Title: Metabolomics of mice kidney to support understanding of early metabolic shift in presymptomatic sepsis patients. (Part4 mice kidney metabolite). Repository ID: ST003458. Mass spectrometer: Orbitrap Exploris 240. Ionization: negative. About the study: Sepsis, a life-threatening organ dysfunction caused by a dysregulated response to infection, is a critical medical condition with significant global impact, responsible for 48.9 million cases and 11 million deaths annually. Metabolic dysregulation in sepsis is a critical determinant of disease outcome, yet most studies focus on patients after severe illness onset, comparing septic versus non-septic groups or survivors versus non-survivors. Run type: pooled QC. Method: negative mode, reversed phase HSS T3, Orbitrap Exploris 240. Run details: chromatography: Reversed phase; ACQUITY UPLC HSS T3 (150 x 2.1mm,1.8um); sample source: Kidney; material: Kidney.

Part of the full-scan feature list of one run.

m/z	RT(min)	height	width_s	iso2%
112.986	0.05	5.4e5	7	-
231.932	0.14	6.0e5	56	-
187.942	0.14	5.4e5	57	-
98.907	0.15	5.8e5	5	-
198.936	0.26	1.0e6	55	-
132.868	0.33	1.2e6	44	-
134.865	0.33	1.2e6	42	-
136.863	0.35	4.0e5	43	-
157.872	0.36	4.3e5	52	-
102.949	0.38	7.3e5	5	-
155.874	0.40	6.4e5	52	-
102.949	0.46	6.3e5	3	-
102.949	0.53	5.8e5	11	-
102.949	0.70	4.7e5	7	-
102.949	0.83	4.7e5	7	-
225.897	0.86	1.6e6	33	-
135.902	0.86	1.5e6	34	32
125.873	0.86	9.1e5	28	-
215.868	0.86	9.0e5	28	67
127.870	0.86	5.6e5	27	13
227.894	0.86	5.2e5	32	-
197.902	0.86	4.4e5	35	-
145.931	1.01	2.1e6	43	-
235.926	1.01	2.0e6	40	-
174.956	1.02	7.1e6	3	1
158.978	1.02	5.8e6	3	14
272.959	1.02	2.8e6	3	27
130.984	1.02	2.6e6	3	15
146.961	1.02	1.6e6	3	-
288.936	1.02	1.3e6	3	13
207.931	1.02	8.8e5	40	-
304.908	1.02	6.4e5	5	18
402.917	1.02	4.0e5	3	29
178.880	1.06	8.9e5	2	-
157.872	1.06	6.7e5	3	-
112.986	1.09	2.1e7	3	-
96.970	1.09	1.5e7	3	-
164.957	1.09	5.0e6	3	-
248.960	1.09	4.3e6	2	-
270.900	1.09	3.3e6	3	-
128.960	1.09	3.3e6	3	-
264.934	1.09	3.0e6	3	-
254.926	1.09	2.5e6	2	-
180.973	1.09	2.4e6	3	-
332.922	1.09	1.8e6	2	-
286.874	1.09	1.6e6	3	-
180.931	1.09	1.1e6	3	-
196.947	1.09	9.6e5	3	-
232.944	1.09	6.2e5	3	-
145.098	1.09	5.2e5	4	-
198.918	1.09	4.4e5	3	-
232.902	1.09	4.1e5	3	-
102.957	1.10	2.8e6	2	-
104.954	1.10	9.1e5	2	-
215.033	1.11	1.8e7	2	-
217.030	1.11	6.2e6	3	-
94.925	1.11	2.0e6	2	-
154.928	1.11	1.0e6	3	-
170.902	1.11	4.3e5	3	-
260.998	1.11	4.2e5	3	-
197.808	1.12	5.2e7	2	46
195.811	1.12	4.2e7	2	-
160.842	1.12	1.4e7	5	107
201.802	1.12	5.4e6	2	-
164.836	1.12	4.5e6	5	-
193.816	1.12	2.5e6	2	-
239.017	1.12	1.4e6	3	-
181.966	1.12	1.4e6	2	-
171.006	1.12	9.1e5	5	-
158.847	1.12	8.6e5	4	-
207.837	1.12	8.3e5	3	-
205.840	1.12	8.2e5	3	-
203.799	1.12	4.3e5	2	-
225.062	1.13	3.6e6	4	2
104.035	1.13	2.8e6	4	-
271.004	1.13	1.8e6	2	-
202.079	1.13	1.6e6	4	-
179.056	1.13	1.5e6	4	-
286.978	1.13	8.9e5	2	-
183.963	1.13	4.2e5	3	-
124.007	1.14	2.9e7	3	5
193.035	1.14	1.4e7	3	-
132.030	1.14	6.0e6	3	-
110.985	1.14	5.3e6	3	-
78.959	1.14	4.1e6	7	-
154.062	1.14	2.4e6	3	-
273.824	1.14	1.4e6	3	-
235.850	1.14	1.4e6	3	-
249.022	1.14	1.3e6	3	-
271.827	1.14	1.2e6	3	-
113.024	1.14	1.1e6	3	-
131.035	1.14	1.1e6	3	-
237.847	1.14	8.8e5	3	-
131.046	1.14	7.3e5	4	-
318.050	1.14	6.3e5	3	-
103.004	1.14	6.1e5	3	-
275.821	1.14	5.2e5	3	-
175.025	1.14	4.8e5	3	-
132.868	1.15	1.7e6	5	-
191.020	1.15	9.9e5	5	-
